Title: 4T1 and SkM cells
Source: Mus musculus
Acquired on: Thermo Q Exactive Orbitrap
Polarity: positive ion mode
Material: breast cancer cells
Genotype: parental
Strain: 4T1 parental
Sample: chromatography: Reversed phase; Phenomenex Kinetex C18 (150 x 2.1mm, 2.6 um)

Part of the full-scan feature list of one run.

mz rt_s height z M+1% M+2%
362.217 112 1.2e5 - - -
433.290 112 9.9e4 - - -
123.040 112 6.3e4 - - -
300.180 112 5.6e4 - - -
139.075 112 5.1e4 - - -
110.518 112 5.0e4 - - -
224.988 112 4.9e4 - - -
159.989 112 4.5e4 - - -
334.186 112 4.4e4 - - -
185.023 112 4.2e4 - - -
95.086 112 3.8e4 - - -
138.541 112 3.8e4 - - -
187.096 112 3.6e4 - - -
282.910 112 3.3e4 - - -
122.060 112 2.9e4 - - -
197.154 112 2.8e4 - - -
274.274 112 9.1e4 - - -
214.122 112 6.8e4 - - -
172.956 112 6.5e4 - - -
157.086 112 6.3e4 - - -
266.938 112 6.2e4 - - -
406.352 112 5.7e4 - - -
316.211 112 5.0e4 - - -
188.978 112 4.5e4 - - -
165.091 112 3.3e4 - - -
125.060 112 3.1e4 - - -
236.957 112 3.0e4 - - -
494.324 112 2.8e5 1 25 -
468.308 112 1.6e5 1 26 -
302.196 112 1.6e5 - - -
128.107 112 1.0e5 - - -
274.164 112 6.2e4 - - -
83.081 112 4.0e4 - - -
301.212 113 3.3e5 - - -
167.085 113 2.3e5 - - -
346.270 113 1.6e5 - - -
186.149 113 1.0e5 - - -
209.153 113 7.5e4 - - -
211.132 113 7.0e4 - - -
327.143 113 4.7e4 - - -
187.134 113 3.9e4 - - -
302.232 113 3.4e4 - - -
348.238 113 3.2e4 - - -
117.138 113 2.8e4 - - -
256.169 113 2.7e5 - - -
286.201 113 1.8e5 - - -
331.209 113 1.5e5 - - -
309.227 113 1.5e5 - - -
274.201 113 1.4e5 - - -
317.211 113 5.4e4 - - -
330.227 113 4.9e4 - - -
223.169 113 4.7e4 - - -
262.164 113 4.2e4 - - -
393.263 113 4.0e4 - - -
326.195 113 3.9e4 - - -
442.326 113 3.4e4 - - -
461.179 113 3.1e4 - - -
239.164 113 2.7e4 - - -
332.243 113 2.5e4 - - -
129.091 113 2.3e4 - - -
362.326 113 3.2e5 1 24 -
184.170 113 1.1e5 - - -
354.285 113 7.0e4 - - -
167.154 113 5.2e4 - - -
164.136 113 5.0e4 - - -
89.059 113 4.9e4 - - -
306.227 113 4.1e4 - - -
143.081 113 4.0e4 - - -
272.258 113 3.5e4 - - -
286.906 113 3.1e4 - - -
155.143 113 3.1e4 - - -
186.131 114 4.1e5 - - -
448.338 114 3.3e5 - - -
275.233 114 3.0e5 - - -
252.157 114 2.4e5 - - -
404.311 114 2.3e5 - - -
81.045 114 2.1e5 - - -
425.262 114 1.9e5 - - -
381.235 114 1.4e5 - - -
280.211 114 1.4e5 - - -
257.136 114 1.3e5 - - -
290.196 114 9.4e4 - - -
208.191 114 7.4e4 - - -
146.980 114 6.6e4 - - -
90.977 114 6.4e4 - - -
286.310 114 6.3e4 - - -
284.910 114 6.2e4 - - -
328.321 114 5.8e4 - - -
341.159 114 5.8e4 - - -
376.232 114 5.7e4 - - -
235.154 114 5.5e4 - - -
240.232 114 5.4e4 - - -
177.127 114 5.1e4 - - -
327.216 114 5.0e4 - - -
195.138 114 4.4e4 - - -
118.032 114 4.1e4 - - -
202.144 114 3.6e4 - - -
314.196 114 3.5e4 - - -
304.211 114 3.5e4 - - -
91.009 114 3.3e4 - - -
